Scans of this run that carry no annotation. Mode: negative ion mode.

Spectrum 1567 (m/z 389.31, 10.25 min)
major (>25%)	329.28

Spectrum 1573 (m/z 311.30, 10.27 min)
major (>25%)	311.30
moderate (5-25%)	310.95; 120.61

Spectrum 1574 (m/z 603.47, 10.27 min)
major (>25%)	603.46; 255.23; 126.91
moderate (5-25%)	347.22; 269.25; 241.22

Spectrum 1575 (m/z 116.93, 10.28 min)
major (>25%)	116.93; 100.93

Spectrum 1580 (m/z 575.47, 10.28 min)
major (>25%)	575.47; 575.44; 241.22
moderate (5-25%)	528.42; 126.90

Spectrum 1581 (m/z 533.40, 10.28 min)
major (>25%)	474.39; 473.39
moderate (5-25%)	533.35; 475.38; 126.91
minor (<5%)	474.44; 457.35; 219.09

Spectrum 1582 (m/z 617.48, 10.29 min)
major (>25%)	617.49; 602.45; 601.45; 531.37; 364.19; 363.18; 126.91
moderate (5-25%)	603.46; 603.45; 532.38; 519.05; 283.26

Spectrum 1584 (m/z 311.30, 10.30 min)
major (>25%)	311.30
minor (<5%)	311.49; 286.06

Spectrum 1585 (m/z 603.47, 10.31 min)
major (>25%)	126.90
moderate (5-25%)	603.47; 347.23; 256.24; 255.23; 255.22; 125.07

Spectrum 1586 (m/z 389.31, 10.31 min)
major (>25%)	330.29; 329.29

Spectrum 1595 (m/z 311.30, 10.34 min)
major (>25%)	311.30
minor (<5%)	310.89

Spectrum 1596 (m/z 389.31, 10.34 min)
major (>25%)	329.29

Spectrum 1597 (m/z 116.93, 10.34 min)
major (>25%)	116.93; 100.93

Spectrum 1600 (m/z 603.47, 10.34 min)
major (>25%)	603.47; 255.23; 126.90
moderate (5-25%)	361.25; 347.23; 256.24
minor (<5%)	435.65

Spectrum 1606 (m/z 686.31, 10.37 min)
major (>25%)	642.57; 641.57; 610.47; 609.48; 312.29; 126.91

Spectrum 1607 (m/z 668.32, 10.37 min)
major (>25%)	612.33; 534.38; 533.36; 478.29; 312.29; 126.90; 116.93

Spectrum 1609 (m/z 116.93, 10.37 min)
major (>25%)	116.93; 100.93

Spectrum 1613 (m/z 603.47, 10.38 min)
major (>25%)	603.47; 255.23; 126.90
moderate (5-25%)	347.23; 347.22; 129.06; 126.93
minor (<5%)	269.25; 130.94

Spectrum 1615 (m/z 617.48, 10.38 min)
major (>25%)	617.48; 602.46; 601.45; 532.37; 531.38; 363.18
moderate (5-25%)	533.36; 381.20; 364.19; 362.95; 284.27; 283.27; 126.90

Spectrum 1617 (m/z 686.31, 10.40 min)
major (>25%)	642.58; 641.58; 610.48; 609.48; 312.29; 126.91
moderate (5-25%)	134.90

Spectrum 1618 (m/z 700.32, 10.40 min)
major (>25%)	642.57; 641.57; 312.29
moderate (5-25%)	476.27; 456.27; 313.30; 126.90
minor (<5%)	496.28; 457.27; 296.77

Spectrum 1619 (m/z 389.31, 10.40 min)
major (>25%)	329.29

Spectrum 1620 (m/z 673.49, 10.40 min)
major (>25%)	610.48; 609.48
moderate (5-25%)	551.15; 284.26; 126.91

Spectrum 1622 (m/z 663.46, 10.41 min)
major (>25%)	618.49; 617.48; 601.45; 532.38; 531.38; 363.19
moderate (5-25%)	663.46; 619.49; 602.46; 602.45; 364.19; 255.23; 253.22; 126.91

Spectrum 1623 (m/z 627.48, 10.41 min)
major (>25%)	610.47; 609.47; 297.28; 285.26; 284.26; 126.91; 116.93

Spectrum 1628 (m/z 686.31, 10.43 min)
major (>25%)	641.57; 609.47; 312.29; 126.90
moderate (5-25%)	642.57; 610.49; 517.29; 496.28; 312.28; 296.26; 279.77; 134.89

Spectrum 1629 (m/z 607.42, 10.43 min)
major (>25%)	126.91

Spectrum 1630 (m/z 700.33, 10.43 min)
major (>25%)	641.57; 313.29; 312.29
moderate (5-25%)	642.57; 540.27; 517.29; 516.29; 496.28; 476.28; 305.01; 284.99; 126.90

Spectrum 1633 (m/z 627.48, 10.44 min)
major (>25%)	609.48; 298.28; 297.28; 126.91
moderate (5-25%)	609.46; 296.28; 284.26

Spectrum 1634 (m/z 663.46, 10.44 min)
major (>25%)	618.49; 617.48; 601.45; 363.18
moderate (5-25%)	663.47; 619.48; 609.48; 602.45; 533.37; 532.38; 531.37; 365.18; 364.19; 313.28; 126.91; 116.93

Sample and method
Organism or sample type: Asparagopsis taxiformis
Instrument: Bruker timsTOF
Material: gametophyte thalli
Time: Summer
Sampling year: 2022
Sample: month: 8; temp: 30; sample source: sample
Data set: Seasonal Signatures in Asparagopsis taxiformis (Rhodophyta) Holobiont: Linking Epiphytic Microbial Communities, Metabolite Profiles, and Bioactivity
